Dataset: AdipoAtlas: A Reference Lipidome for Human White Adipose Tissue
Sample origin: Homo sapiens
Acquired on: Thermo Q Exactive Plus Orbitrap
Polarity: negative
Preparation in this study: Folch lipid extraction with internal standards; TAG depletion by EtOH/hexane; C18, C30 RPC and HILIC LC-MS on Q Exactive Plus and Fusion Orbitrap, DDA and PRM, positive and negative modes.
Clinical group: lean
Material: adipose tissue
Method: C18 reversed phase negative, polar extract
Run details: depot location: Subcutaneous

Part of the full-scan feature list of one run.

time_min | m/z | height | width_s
3.05 | 293.139 | 6.9e4 | 12
3.05 | 215.165 | 4.3e4 | 11
3.09 | 288.936 | 7.7e4 | 25
3.09 | 239.165 | 4.6e4 | 21
3.10 | 189.931 | 5.2e4 | 171
3.13 | 264.808 | 4.7e4 | 14
3.14 | 660.167 | 4.8e4 | 12
3.15 | 104.947 | 2.3e5 | 15
3.16 | 277.181 | 1.5e5 | 12
3.18 | 322.166 | 6.3e4 | 13
3.19 | 239.067 | 1.1e5 | 12
3.19 | 390.874 | 3.8e4 | 129
3.28 | 288.936 | 8.4e4 | 8
3.35 | 285.207 | 3.8e4 | 17
3.39 | 328.903 | 7.7e4 | 250
3.40 | 501.099 | 4.1e4 | 12
3.40 | 592.836 | 3.8e4 | 147
3.41 | 462.879 | 6.7e4 | 241
3.47 | 277.144 | 4.7e4 | 12
3.49 | 299.919 | 4.4e4 | 248
3.51 | 450.926 | 3.1e5 | 12
3.51 | 452.923 | 2.7e5 | 13
3.51 | 204.957 | 3.9e4 | 216
3.53 | 451.930 | 4.4e4 | 11
3.55 | 547.041 | 5.3e4 | 10
3.56 | 394.296 | 1.9e5 | 13
3.56 | 257.166 | 5.0e4 | 11
3.56 | 260.916 | 4.2e4 | 228
3.59 | 395.299 | 5.8e4 | 9
3.60 | 303.153 | 1.1e5 | 11
3.60 | 300.067 | 7.3e4 | 10
3.60 | 247.170 | 6.3e4 | 15
3.60 | 433.266 | 6.0e4 | 11
3.61 | 447.143 | 4.8e4 | 20
3.62 | 379.156 | 1.5e5 | 19
3.63 | 393.249 | 3.9e4 | 11
3.65 | 479.265 | 5.0e4 | 12
3.66 | 310.177 | 1.1e5 | 12
3.67 | 215.165 | 3.7e4 | 18
3.71 | 309.174 | 6.5e5 | 13
3.71 | 315.254 | 1.4e5 | 12
3.71 | 377.161 | 8.1e4 | 12
3.71 | 291.160 | 6.9e4 | 11
3.71 | 415.317 | 6.5e4 | 10
3.72 | 271.228 | 9.8e4 | 26
3.74 | 169.833 | 6.5e4 | 150
3.76 | 325.202 | 3.4e5 | 12
3.76 | 294.953 | 1.1e5 | 55
3.85 | 477.293 | 6.2e4 | 11
3.93 | 206.972 | 1.0e6 | 37
3.94 | 288.936 | 1.0e5 | 39
4.03 | 521.319 | 4.6e4 | 11
4.05 | 311.223 | 1.8e5 | 12
4.08 | 221.154 | 8.8e4 | 10
4.08 | 243.196 | 4.3e4 | 12
4.09 | 353.200 | 4.0e5 | 11
4.09 | 295.228 | 1.3e5 | 18
4.09 | 421.187 | 4.9e4 | 10
4.14 | 565.345 | 3.8e4 | 10
4.20 | 345.168 | 1.3e5 | 10
4.20 | 337.151 | 8.0e4 | 11
4.20 | 293.212 | 3.8e4 | 20
4.24 | 319.228 | 5.9e4 | 12
4.24 | 512.299 | 5.2e4 | 17
4.27 | 294.953 | 1.2e5 | 40
4.33 | 421.226 | 1.7e5 | 13
4.34 | 397.226 | 2.0e5 | 11
4.34 | 339.217 | 5.7e4 | 12
4.42 | 393.172 | 2.0e5 | 16
4.42 | 172.830 | 3.8e4 | 156
4.43 | 288.936 | 8.7e4 | 9
4.43 | 461.159 | 6.9e4 | 15
4.49 | 441.252 | 1.0e5 | 11
4.51 | 288.936 | 9.1e4 | 8
4.55 | 297.243 | 1.3e5 | 18
4.56 | 295.175 | 4.4e4 | 10
4.57 | 168.836 | 4.6e4 | 185
4.59 | 485.279 | 5.2e4 | 11
4.60 | 429.154 | 3.9e4 | 12
4.61 | 293.179 | 9.4e5 | 12
4.61 | 361.167 | 1.3e5 | 12
4.62 | 319.228 | 7.4e4 | 11
4.64 | 538.315 | 2.3e5 | 16
4.81 | 206.972 | 8.8e5 | 21
4.81 | 243.196 | 6.5e4 | 11
4.83 | 371.222 | 4.3e4 | 9
4.85 | 357.207 | 2.8e5 | 10
4.86 | 612.330 | 6.1e4 | 12
4.91 | 289.181 | 5.0e4 | 8
4.91 | 511.184 | 4.9e4 | 11
4.92 | 146.966 | 1.1e5 | 161
4.92 | 172.958 | 5.9e4 | 6
4.92 | 136.872 | 5.8e4 | 77
4.93 | 443.197 | 1.1e5 | 14
4.94 | 160.974 | 3.9e4 | 31
4.94 | 313.238 | 4.5e4 | 10
4.96 | 414.244 | 2.1e5 | 13
4.97 | 249.149 | 1.2e5 | 10
4.97 | 381.197 | 3.7e4 | 11
5.00 | 386.249 | 1.2e5 | 11
